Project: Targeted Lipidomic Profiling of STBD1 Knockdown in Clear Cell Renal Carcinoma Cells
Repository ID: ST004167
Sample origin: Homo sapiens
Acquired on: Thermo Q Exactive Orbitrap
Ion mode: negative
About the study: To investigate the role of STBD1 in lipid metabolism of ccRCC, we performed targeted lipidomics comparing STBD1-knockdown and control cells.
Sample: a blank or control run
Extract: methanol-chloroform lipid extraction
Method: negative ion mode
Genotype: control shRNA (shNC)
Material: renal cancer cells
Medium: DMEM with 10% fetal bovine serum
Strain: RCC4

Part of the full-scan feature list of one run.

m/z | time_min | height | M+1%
213.0765 | 7.75 | 1.9e4 | -
901.4723 | 7.75 | 1.9e4 | -
214.1446 | 7.75 | 1.4e4 | -
453.9264 | 7.75 | 1.2e4 | -
527.8715 | 7.75 | 1.2e4 | -
822.5711 | 7.75 | 1.0e4 | -
655.4220 | 7.78 | 1.1e5 | 46
915.6002 | 7.78 | 1.0e5 | -
1207.7665 | 7.78 | 9.4e4 | 95
1243.7417 | 7.78 | 7.0e4 | 115
776.5284 | 7.78 | 5.2e4 | -
220.1466 | 7.78 | 2.5e4 | -
315.8335 | 7.78 | 1.9e4 | -
801.5486 | 7.80 | 9.1e4 | -
841.5209 | 7.83 | 9.9e4 | -
762.5299 | 7.83 | 8.4e4 | -
1180.7407 | 7.83 | 5.5e4 | -
1022.6616 | 7.83 | 4.2e4 | -
233.1544 | 7.83 | 2.5e4 | -
805.5784 | 7.86 | 1.0e5 | -
1148.4705 | 7.86 | 7.9e4 | -
1070.4542 | 7.86 | 6.3e4 | -
1142.4535 | 7.86 | 5.3e4 | -
860.5005 | 7.86 | 5.2e4 | -
213.1128 | 7.86 | 4.1e4 | -
200.8581 | 7.86 | 4.0e4 | -
222.8779 | 7.86 | 3.2e4 | -
934.4807 | 7.88 | 1.1e5 | 66
975.4386 | 7.88 | 8.7e4 | 57
1006.4769 | 7.88 | 8.5e4 | -
221.8420 | 7.88 | 7.5e4 | -
1074.4656 | 7.88 | 7.2e4 | -
922.5130 | 7.88 | 6.9e4 | -
844.5185 | 7.88 | 5.8e4 | -
893.5099 | 7.88 | 5.8e4 | -
1506.0879 | 7.88 | 5.5e4 | -
960.4829 | 7.88 | 5.5e4 | -
909.5082 | 7.88 | 5.2e4 | -
387.2391 | 7.88 | 5.2e4 | -
201.1491 | 7.88 | 4.3e4 | -
